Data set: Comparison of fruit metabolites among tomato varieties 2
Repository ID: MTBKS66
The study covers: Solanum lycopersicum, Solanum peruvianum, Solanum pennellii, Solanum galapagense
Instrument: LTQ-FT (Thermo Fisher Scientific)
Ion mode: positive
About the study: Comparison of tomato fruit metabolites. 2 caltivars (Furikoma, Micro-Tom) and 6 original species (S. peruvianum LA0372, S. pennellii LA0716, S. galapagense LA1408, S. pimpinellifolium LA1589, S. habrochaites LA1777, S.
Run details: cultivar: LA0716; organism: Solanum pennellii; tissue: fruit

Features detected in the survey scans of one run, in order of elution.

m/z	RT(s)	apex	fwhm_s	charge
690.312	1331	2.1e5	9	-
578.423	1333	9.2e5	15	-
740.474	1333	5.3e5	17	-
709.386	1335	3.7e6	9	3
416.358	1335	1.1e6	13	-
436.760	1335	8.1e5	15	-
295.105	1335	2.9e5	11	-
451.765	1335	2.4e5	11	-
709.694	1335	2.3e5	7	3
546.790	1337	2.1e6	7	2
1092.591	1337	2.1e6	7	1
636.421	1337	1.6e6	9	-
1064.090	1337	1.1e6	7	-
886.539	1337	9.8e5	9	1
709.707	1337	3.8e5	7	-
1092.557	1337	3.1e5	7	1
636.410	1337	2.4e5	7	-
710.042	1337	2.0e5	7	-
944.540	1341	2.8e5	7	-
517.139	1342	4.3e5	7	-
526.299	1342	3.6e5	14	-
902.519	1346	5.1e5	7	1
235.181	1346	3.1e5	7	1
782.473	1348	2.6e5	7	1
1004.548	1349	1.5e6	8	1
502.777	1349	8.3e5	8	2
235.181	1351	3.3e5	5	1
330.135	1352	2.5e5	8	-
517.135	1357	1.3e6	10	1
782.471	1359	3.3e5	8	1
235.181	1364	3.7e5	18	1
1004.547	1366	2.8e5	7	1
872.504	1367	2.7e5	9	1
235.181	1371	3.6e5	14	1
1136.559	1376	1.9e6	7	1
568.781	1376	1.8e6	7	2
680.405	1376	1.4e6	7	1
457.158	1376	2.9e5	9	1
609.287	1376	2.4e5	9	1
650.432	1378	1.9e5	7	1
592.423	1380	2.4e5	9	1
1048.575	1382	3.6e5	7	1
524.790	1382	2.2e5	7	2
321.155	1387	6.2e5	9	1
679.299	1387	3.5e5	9	1
235.181	1394	3.6e5	19	-
477.140	1399	2.2e5	8	-
658.330	1406	2.2e5	7	1
679.298	1407	2.4e6	8	1
679.284	1407	3.0e5	8	1
376.038	1415	4.2e5	129	-
235.181	1415	3.7e5	29	-
295.082	1433	3.1e5	7	1
235.181	1435	3.6e5	25	-
677.282	1435	3.4e5	8	1
303.144	1442	3.9e5	8	1
378.035	1452	4.1e5	157	1
376.039	1452	4.0e5	12	-
235.181	1455	3.5e5	7	-
235.180	1460	3.6e5	32	-
303.144	1475	2.8e5	8	1
235.181	1477	3.3e5	7	1
235.180	1487	3.5e5	18	-
235.181	1502	3.1e5	9	-
679.165	1503	1.7e6	11	1
517.134	1503	8.1e5	11	1
1357.330	1503	2.7e5	9	1
235.181	1507	3.5e5	13	-
639.191	1524	7.9e5	7	1
376.039	1524	3.8e5	7	-
235.181	1532	3.2e5	11	-
679.165	1534	3.7e5	11	1
376.039	1545	4.1e5	7	-
235.180	1545	3.7e5	49	-
521.165	1546	2.7e5	9	1
317.159	1555	3.2e5	10	1
314.139	1570	2.3e5	10	1
235.180	1573	3.6e5	10	1
609.181	1575	3.6e5	8	1
235.180	1589	3.7e5	19	-
317.159	1592	2.5e5	10	1
235.180	1606	3.8e5	25	-
235.180	1623	3.7e5	13	-
235.180	1633	3.9e5	23	1
235.180	1663	4.0e5	27	1
317.065	1668	2.3e5	10	1
235.180	1682	3.9e5	19	-
235.181	1692	3.7e5	10	-
235.180	1710	4.3e5	38	1
235.180	1744	4.3e5	26	-
235.180	1776	4.5e5	39	-
235.180	1794	4.8e5	15	1
235.181	1801	4.0e5	11	1
316.284	1821	1.3e6	9	1
235.180	1828	4.7e5	24	1
376.039	1834	4.7e5	10	1
301.071	1840	3.1e5	10	1
230.248	1845	2.8e5	8	1
235.180	1846	4.6e5	13	1
609.280	1851	5.2e5	460	1
